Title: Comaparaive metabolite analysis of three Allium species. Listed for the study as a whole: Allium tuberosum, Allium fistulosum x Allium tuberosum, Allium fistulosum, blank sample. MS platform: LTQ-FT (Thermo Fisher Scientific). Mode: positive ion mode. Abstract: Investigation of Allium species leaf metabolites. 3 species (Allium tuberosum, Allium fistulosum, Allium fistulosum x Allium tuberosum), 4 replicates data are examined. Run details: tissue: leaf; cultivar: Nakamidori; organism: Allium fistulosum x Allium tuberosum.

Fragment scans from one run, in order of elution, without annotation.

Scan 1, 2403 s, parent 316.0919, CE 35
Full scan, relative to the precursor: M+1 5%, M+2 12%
(307.9315 | 6)
(307.1649 | 9)
(302.0375 | 13)
(300.9845 | 15)
(299.1056 | 7)
(298.3214 | 100)
(297.3280 | 52)
(288.0021 | 36)
(279.7162 | 36)
(275.1617 | 12)
(274.1148 | 20)
(273.0447 | 55)
(270.2919 | 12)
(260.9251 | 46)
(248.2688 | 6)
(245.0787 | 6)
(236.0512 | 9)
(231.2810 | 8)
(218.2723 | 19)
(217.1955 | 9)
(213.2251 | 10)
(211.0813 | 6)
(206.0381 | 6)
(191.1291 | 5)
(177.1231 | 17)
(159.1888 | 13)
(106.0149 | 12)
(103.0758 | 6)

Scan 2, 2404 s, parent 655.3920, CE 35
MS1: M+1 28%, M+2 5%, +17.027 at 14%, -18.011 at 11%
(638.5231 | 16)
(637.1581 | 100)
(623.2210 | 36)
(622.3978 | 8)
(611.0383 | 9)
(609.2760 | 6)
(584.1825 | 8)
(574.7975 | 8)
(568.6599 | 5)
(561.8956 | 8)
(532.1801 | 8)
(492.6787 | 13)
(489.2227 | 10)
(475.2090 | 6)
(443.2178 | 8)
(442.1609 | 9)
(417.0477 | 35)
(416.0555 | 12)
(415.0833 | 38)
(414.1461 | 16)
(413.0533 | 22)
(401.1059 | 13)
(399.9117 | 6)
(399.0372 | 13)
(366.8267 | 5)
(349.7079 | 5)
(331.2608 | 17)
(313.3293 | 36)

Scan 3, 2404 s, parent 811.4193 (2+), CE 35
(1222.6254 | 7)
(1221.5558 | 12)
(1166.6691 | 5)
(1165.5917 | 17)
(1164.5406 | 30)
(1066.5515 | 9)
(1065.4443 | 13)
(995.5366 | 4)
(994.5430 | 6)
(801.7557 | 12)
(794.0858 | 7)
(793.2177 | 13)
(789.0842 | 9)
(788.1008 | 27)
(780.3506 | 4)
(737.8976 | 6)
(737.0077 | 100)
(736.3018 | 93)
(728.3867 | 4)
(727.6902 | 7)
(723.5317 | 4)
(722.6525 | 23)
(680.5541 | 43)
(679.8661 | 49)
(666.5506 | 13)
(665.9078 | 15)
(456.2617 | 4)
(308.2438 | 5)

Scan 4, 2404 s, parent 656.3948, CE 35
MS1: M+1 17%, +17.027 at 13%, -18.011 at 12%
(640.0005 | 16)
(638.5157 | 65)
(637.8470 | 100)
(624.2933 | 66)
(610.5464 | 12)
(609.5339 | 22)
(581.6893 | 15)
(569.2946 | 14)
(568.0693 | 17)
(562.1459 | 56)
(503.3895 | 13)
(490.1512 | 13)
(489.1461 | 29)
(487.6760 | 22)
(445.3545 | 22)
(434.0358 | 12)
(428.8542 | 13)
(427.1868 | 20)
(418.1179 | 29)
(417.2423 | 24)
(416.1522 | 46)
(415.1866 | 55)
(414.2104 | 22)
(413.1041 | 15)
(401.8025 | 22)
(401.0681 | 22)
(371.2863 | 13)
(267.1342 | 15)

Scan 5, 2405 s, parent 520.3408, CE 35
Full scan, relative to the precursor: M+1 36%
(503.9634 | 4)
(502.3378 | 100)
(282.0337 | 3)
(281.0201 | 4)
(184.1021 | 35)

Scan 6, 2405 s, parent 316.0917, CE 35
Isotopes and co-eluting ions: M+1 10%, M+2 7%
(308.1221 | 16)
(307.0419 | 27)
(302.2382 | 5)
(301.3349 | 22)
(300.3628 | 14)
(293.0416 | 16)
(288.1084 | 21)
(286.1748 | 12)
(279.2581 | 14)
(275.2969 | 11)
(274.2563 | 10)
(272.9817 | 25)
(272.1050 | 4)
(264.9691 | 14)
(262.1990 | 4)
(260.9649 | 100)
(260.0306 | 9)
(259.1762 | 10)
(256.2813 | 9)
(245.8964 | 9)
(242.1694 | 5)
(212.1617 | 19)
(206.1275 | 6)
(201.2556 | 12)
(189.1246 | 6)
(161.1843 | 11)
(95.0355 | 9)
(91.0670 | 9)

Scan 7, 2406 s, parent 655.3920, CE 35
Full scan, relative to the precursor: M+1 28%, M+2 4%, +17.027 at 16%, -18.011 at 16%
(639.9329 | 9)
(639.0689 | 15)
(638.4647 | 16)
(637.1923 | 100)
(636.4574 | 22)
(624.4595 | 16)
(623.1847 | 77)
(619.0821 | 14)
(608.9698 | 18)
(584.2690 | 15)
(558.9933 | 15)
(549.4872 | 19)
(548.6149 | 14)
(542.0926 | 9)
(532.1754 | 8)
(522.7989 | 9)
(489.0571 | 20)
(442.2095 | 12)
(417.0748 | 39)
(416.1550 | 16)
(415.1240 | 77)
(414.4146 | 36)
(413.2044 | 43)
(401.0989 | 47)
(400.0359 | 18)
(398.9813 | 10)
(331.2170 | 41)
(313.2372 | 31)

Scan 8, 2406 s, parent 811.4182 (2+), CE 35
(1222.5494 | 4)
(1221.6243 | 6)
(1166.5535 | 3)
(1165.5256 | 9)
(1164.5244 | 13)
(1066.5865 | 3)
(1065.5056 | 9)
(994.4568 | 4)
(801.7106 | 7)
(794.2011 | 4)
(793.1438 | 7)
(788.9390 | 6)
(788.0483 | 17)
(737.4937 | 19)
(736.5742 | 100)
(727.5289 | 4)
(722.6533 | 10)
(680.5785 | 24)
(679.8100 | 28)
(666.4527 | 8)
(665.8198 | 6)

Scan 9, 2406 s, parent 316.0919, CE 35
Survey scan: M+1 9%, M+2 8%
(308.8406 | 8)
(307.1176 | 7)
(304.2701 | 4)
(298.3127 | 100)
(297.3572 | 10)
(295.0852 | 9)
(288.0981 | 10)
(287.1953 | 9)
(280.2775 | 40)
(279.0015 | 5)
(274.1786 | 12)
(273.1400 | 14)
(260.9695 | 32)
(253.2115 | 10)
(252.2207 | 6)
(246.1166 | 4)
(221.9074 | 5)
(212.2646 | 6)
(209.2605 | 4)
(207.9926 | 4)
(200.0913 | 3)
(197.1618 | 4)
(177.2030 | 4)
(174.9351 | 4)
(159.9870 | 5)

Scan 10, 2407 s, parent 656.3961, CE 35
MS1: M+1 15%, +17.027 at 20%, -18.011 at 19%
(639.9772 | 14)
(639.1605 | 11)
(638.1812 | 100)
(635.5208 | 24)
(628.6996 | 20)
(624.1026 | 41)
(610.3179 | 22)
(605.9487 | 10)
(595.1223 | 11)
(578.2319 | 11)
(575.3387 | 11)
(561.9232 | 24)
(558.9328 | 12)
(530.0157 | 14)
(515.4061 | 13)
(507.8942 | 24)
(496.3492 | 11)
(490.1542 | 22)
(489.2607 | 16)
(444.8264 | 13)
(415.9259 | 63)
(414.9898 | 22)
(414.0786 | 16)
(400.1653 | 14)
(371.0109 | 23)
(355.0223 | 25)
(353.1511 | 14)
(341.3650 | 10)

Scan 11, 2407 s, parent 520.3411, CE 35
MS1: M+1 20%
(505.1189 | 4)
(503.8628 | 6)
(502.3123 | 100)
(282.1195 | 4)
(281.1304 | 4)
(184.0647 | 30)

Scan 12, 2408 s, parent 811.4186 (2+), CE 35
(1222.5737 | 4)
(1221.5868 | 6)
(1165.5568 | 11)
(1164.5261 | 17)
(1066.5292 | 5)
(1065.5073 | 6)
(994.4100 | 3)
(801.6450 | 8)
(793.2166 | 9)
(788.5739 | 12)
(787.8904 | 12)
(737.4727 | 22)
(736.5843 | 100)
(727.7110 | 3)
(723.0379 | 7)
(722.3641 | 7)
(681.0250 | 9)
(680.0676 | 49)
(666.5575 | 7)
(665.7820 | 6)

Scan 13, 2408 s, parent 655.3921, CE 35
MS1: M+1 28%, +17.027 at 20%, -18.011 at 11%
(645.5792 | 6)
(639.0399 | 15)
(638.2651 | 10)
(637.1320 | 100)
(635.6091 | 7)
(625.2830 | 8)
(623.1318 | 100)
(609.3190 | 24)
(582.4641 | 7)
(563.1276 | 7)
(561.9719 | 17)
(524.4724 | 8)
(497.6033 | 11)
(489.3661 | 10)
(488.6929 | 16)
(487.4641 | 6)
(443.1101 | 15)
(416.9913 | 41)
(416.1149 | 11)
(415.1674 | 66)
(414.3440 | 25)
(413.1116 | 19)
(401.1772 | 18)
(400.2916 | 11)
(398.9948 | 8)
(350.9957 | 7)
(339.0664 | 7)
(331.0746 | 9)

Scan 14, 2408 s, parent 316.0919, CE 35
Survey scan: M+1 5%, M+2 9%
(309.1109 | 8)
(308.1047 | 5)
(307.0848 | 17)
(303.7075 | 21)
(298.3165 | 100)
(297.3606 | 67)
(295.0840 | 7)
(292.2316 | 6)
(290.0725 | 9)
(286.3341 | 12)
(280.1117 | 45)
(279.2653 | 16)
(274.9501 | 16)
(273.1204 | 41)
(272.1917 | 17)
(262.0308 | 6)
(261.0193 | 58)
(259.1924 | 12)
(258.2033 | 14)
(255.2672 | 14)
(250.2753 | 12)
(248.1630 | 14)
(241.2516 | 15)
(236.9170 | 6)
(222.0435 | 9)
(172.9327 | 10)
(146.0977 | 6)
(95.0219 | 11)

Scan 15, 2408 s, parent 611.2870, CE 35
(593.2939 | 5)
(579.3451 | 8)
(578.2275 | 32)
(450.3146 | 29)
(449.1974 | 97)
(448.1741 | 44)
(438.1434 | 4)
(437.2437 | 14)
(436.3026 | 8)
(435.3516 | 5)
(399.2806 | 23)
(398.2014 | 100)
(397.2127 | 43)
(369.2777 | 13)
(368.1992 | 8)
(367.2817 | 5)
(366.2199 | 13)
(365.1813 | 6)
(237.2733 | 4)
(236.2068 | 8)
(196.0824 | 6)
(195.0807 | 13)

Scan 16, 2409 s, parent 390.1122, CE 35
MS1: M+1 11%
(380.6774 | 10)
(376.0791 | 18)
(375.1356 | 48)
(372.3886 | 33)
(371.7425 | 74)
(364.1239 | 8)
(362.3655 | 14)
(360.2453 | 9)
(358.1679 | 10)
(354.2283 | 16)
(353.1516 | 8)
(349.2695 | 57)
(346.1036 | 10)
(335.0654 | 19)
(334.0586 | 8)
(333.1344 | 14)
(331.2870 | 8)
(322.0364 | 32)
(310.3084 | 9)
(308.0560 | 100)
(300.2974 | 11)
(282.9671 | 23)
(281.2804 | 16)
(264.3280 | 15)
(237.3020 | 9)
(165.1003 | 12)
(164.0997 | 37)
(137.1825 | 11)

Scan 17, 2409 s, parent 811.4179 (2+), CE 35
(1222.5522 | 5)
(1221.5231 | 7)
(1165.5270 | 11)
(1164.5667 | 15)
(1066.5864 | 4)
(1065.5632 | 7)
(994.5147 | 6)
(801.6821 | 6)
(794.1121 | 5)
(793.2008 | 7)
(788.6680 | 11)
(787.8368 | 9)
(737.5538 | 22)
(736.5860 | 100)
(727.6588 | 5)
(723.5361 | 4)
(722.5833 | 12)
(680.9641 | 16)
(680.0562 | 47)
(666.0731 | 13)

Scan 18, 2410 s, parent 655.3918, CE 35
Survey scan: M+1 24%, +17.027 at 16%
(644.3926 | 7)
(639.1138 | 9)
(638.3471 | 9)
(637.1855 | 79)
(628.6032 | 6)
(623.0651 | 100)
(614.0530 | 5)
(611.4548 | 8)
(609.9166 | 5)
(609.3101 | 13)
(605.6122 | 8)
(548.6046 | 6)
(544.4920 | 6)
(543.5705 | 7)
(519.3766 | 6)
(514.7941 | 5)
(507.1474 | 9)
(489.2011 | 36)
(488.3873 | 5)
(416.9794 | 28)
(416.0686 | 11)
(415.0748 | 83)
(414.1643 | 24)
(413.1004 | 13)
(401.1295 | 28)
(399.3085 | 11)
(367.0021 | 5)
(355.2130 | 6)

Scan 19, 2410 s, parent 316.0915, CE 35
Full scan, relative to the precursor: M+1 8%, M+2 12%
(309.0303 | 14)
(301.1470 | 12)
(300.1217 | 7)
(297.2430 | 85)
(295.1559 | 12)
(283.2917 | 9)
(280.2608 | 36)
(278.9348 | 11)
(276.1507 | 11)
(275.1287 | 13)
(274.0233 | 17)
(272.9472 | 20)
(270.7276 | 21)
(269.1960 | 9)
(261.0146 | 100)
(250.1823 | 13)
(243.1440 | 10)
(242.2712 | 13)
(227.2271 | 34)
(225.7749 | 14)
(203.0506 | 7)
(195.2278 | 10)
(161.1667 | 7)
(142.0606 | 18)
(134.0692 | 9)
(133.1556 | 10)
(121.0140 | 7)
(110.0834 | 7)

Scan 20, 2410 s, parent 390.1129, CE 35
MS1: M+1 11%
(381.2791 | 29)
(376.0635 | 19)
(375.0822 | 36)
(371.8475 | 100)
(370.2514 | 10)
(367.0599 | 22)
(364.1562 | 8)
(362.4280 | 17)
(361.2511 | 13)
(349.2035 | 32)
(348.1836 | 8)
(347.2828 | 9)
(346.0765 | 18)
(344.0238 | 13)
(331.9784 | 14)
(322.0286 | 20)
(307.9415 | 89)
(301.2598 | 11)
(300.2465 | 9)
(277.3170 | 9)
(273.1318 | 8)
(266.0427 | 13)
(259.9266 | 8)
(250.9954 | 14)
(180.1759 | 9)
(169.9721 | 9)
(165.1442 | 12)
(158.1119 | 8)

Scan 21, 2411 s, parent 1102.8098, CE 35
(1084.4865 | 55)
(1074.6687 | 5)
(1044.4678 | 41)
(989.5586 | 9)
(971.4381 | 11)
(893.3027 | 9)
(892.3701 | 15)
(860.2678 | 5)
(835.4277 | 5)
(746.2547 | 4)
(713.4792 | 5)
(666.2531 | 100)
(665.2155 | 69)
(648.2117 | 32)
(647.3436 | 28)
(632.2950 | 5)
(620.3119 | 4)
(608.2054 | 9)
(607.2910 | 5)
(598.3792 | 6)
(515.4852 | 4)
(504.1265 | 4)
(487.2325 | 4)
(486.3042 | 15)
(485.3263 | 16)
(372.3878 | 4)
(340.2675 | 5)
(339.1988 | 8)

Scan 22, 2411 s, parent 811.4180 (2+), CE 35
(1222.6130 | 5)
(1221.5897 | 8)
(1165.5967 | 9)
(1164.6060 | 15)
(1066.5496 | 4)
(1065.5580 | 6)
(994.4377 | 3)
(801.6837 | 7)
(794.1284 | 4)
(793.1971 | 9)
(789.2315 | 4)
(788.1525 | 22)
(737.4833 | 20)
(736.6152 | 100)
(727.6772 | 4)
(723.6232 | 3)
(722.6083 | 11)
(681.0435 | 7)
(680.0837 | 49)
(666.0405 | 13)

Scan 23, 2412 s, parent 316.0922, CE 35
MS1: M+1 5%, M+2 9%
(308.0289 | 21)
(302.0713 | 13)
(300.8431 | 8)
(299.0744 | 11)
(298.3264 | 100)
(288.1437 | 21)
(287.1604 | 12)
(285.7948 | 4)
(284.1302 | 5)
(280.3022 | 33)
(279.0943 | 24)
(274.9111 | 14)
(272.9742 | 22)
(262.2083 | 10)
(260.9971 | 84)
(255.2509 | 5)
(254.1502 | 5)
(249.8895 | 7)
(248.1713 | 4)
(245.1210 | 8)
(232.9923 | 7)
(230.1082 | 5)
(229.1484 | 13)
(226.9907 | 10)
(226.0820 | 12)
(222.0244 | 10)
(212.2596 | 24)
(95.1069 | 6)

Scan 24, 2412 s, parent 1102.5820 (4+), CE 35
(1311.6644 | 3)
(1114.2415 | 4)
(1084.4952 | 52)
(1044.4187 | 26)
(989.2654 | 7)
(971.3217 | 8)
(893.4713 | 8)
(892.3267 | 13)
(860.4355 | 5)
(834.6549 | 8)
(745.7927 | 3)
(666.2836 | 100)
(665.2583 | 73)
(648.3802 | 29)
(647.5964 | 22)
(638.4901 | 4)
(632.9028 | 8)
(608.3351 | 7)
(607.3796 | 8)
(599.2781 | 6)
(515.3618 | 5)
(504.3680 | 5)
(487.1637 | 3)
(486.2857 | 21)
(485.2294 | 29)
(392.4817 | 3)
(372.1099 | 4)
(338.9421 | 4)

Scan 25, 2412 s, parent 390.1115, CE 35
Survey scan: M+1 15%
(386.8074 | 14)
(375.9907 | 17)
(374.7898 | 39)
(373.6877 | 20)
(372.2776 | 50)
(364.9044 | 8)
(362.0174 | 12)
(354.0986 | 17)
(349.1530 | 28)
(347.8074 | 10)
(346.6778 | 24)
(345.3133 | 14)
(336.1668 | 12)
(334.0490 | 14)
(332.7802 | 11)
(330.1127 | 11)
(321.9016 | 9)
(319.3646 | 12)
(311.2682 | 8)
(308.0460 | 100)
(292.8595 | 10)
(267.0339 | 8)
(254.2560 | 11)
(250.1458 | 13)
(245.1520 | 8)
(165.0074 | 15)
(164.1807 | 27)
(123.0578 | 9)

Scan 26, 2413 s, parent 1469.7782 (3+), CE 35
(1696.3422 | 100)
(1440.4028 | 31)
(1289.7009 | 22)
(1257.5609 | 72)

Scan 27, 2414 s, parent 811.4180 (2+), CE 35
(1222.5308 | 4)
(1221.5898 | 7)
(1165.6183 | 11)
(1164.6123 | 16)
(1066.5100 | 4)
(1065.4592 | 6)
(994.3007 | 3)
(802.1047 | 4)
(801.3682 | 3)
(793.1732 | 7)
(789.1158 | 5)
(788.1097 | 20)
(737.4931 | 23)
(736.5859 | 100)
(727.6513 | 4)
(722.5981 | 13)
(681.0362 | 10)
(680.0995 | 51)
(666.4474 | 6)
(665.8012 | 7)
(308.3026 | 3)

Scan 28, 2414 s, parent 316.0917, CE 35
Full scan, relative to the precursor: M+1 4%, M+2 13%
(308.8223 | 13)
(303.0912 | 9)
(301.2525 | 7)
(298.2294 | 100)
(297.2022 | 39)
(296.1618 | 3)
(293.8774 | 8)
(292.7711 | 19)
(288.9698 | 4)
(288.2332 | 17)
(284.9940 | 21)
(281.8641 | 7)
(280.1119 | 18)
(278.8138 | 12)
(275.1776 | 15)
(272.9558 | 33)
(272.0661 | 14)
(270.1608 | 14)
(268.2179 | 4)
(262.3111 | 7)
(260.9941 | 78)
(255.2327 | 8)
(246.2292 | 7)
(242.2458 | 18)
(218.2592 | 4)
(213.1366 | 5)
(200.1122 | 4)
(92.9037 | 7)

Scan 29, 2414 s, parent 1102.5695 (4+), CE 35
(1084.6343 | 51)
(1074.7065 | 5)
(1044.5525 | 31)
(971.4338 | 9)
(893.2285 | 10)
(892.4136 | 15)
(891.7789 | 4)
(834.4230 | 6)
(779.2809 | 7)
(666.2750 | 100)
(665.2748 | 63)
(648.3691 | 28)
(647.2765 | 17)
(633.3169 | 4)
(619.7440 | 3)
(608.2789 | 10)
(607.1815 | 4)
(598.3412 | 5)
(514.1671 | 4)
(505.3713 | 7)
(504.2150 | 8)
(487.2767 | 4)
(486.3188 | 29)
(485.3216 | 19)
(392.2537 | 5)
(339.1903 | 4)

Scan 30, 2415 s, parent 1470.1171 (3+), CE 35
(1452.5823 | 36)
(1269.5381 | 68)
(1076.6434 | 100)
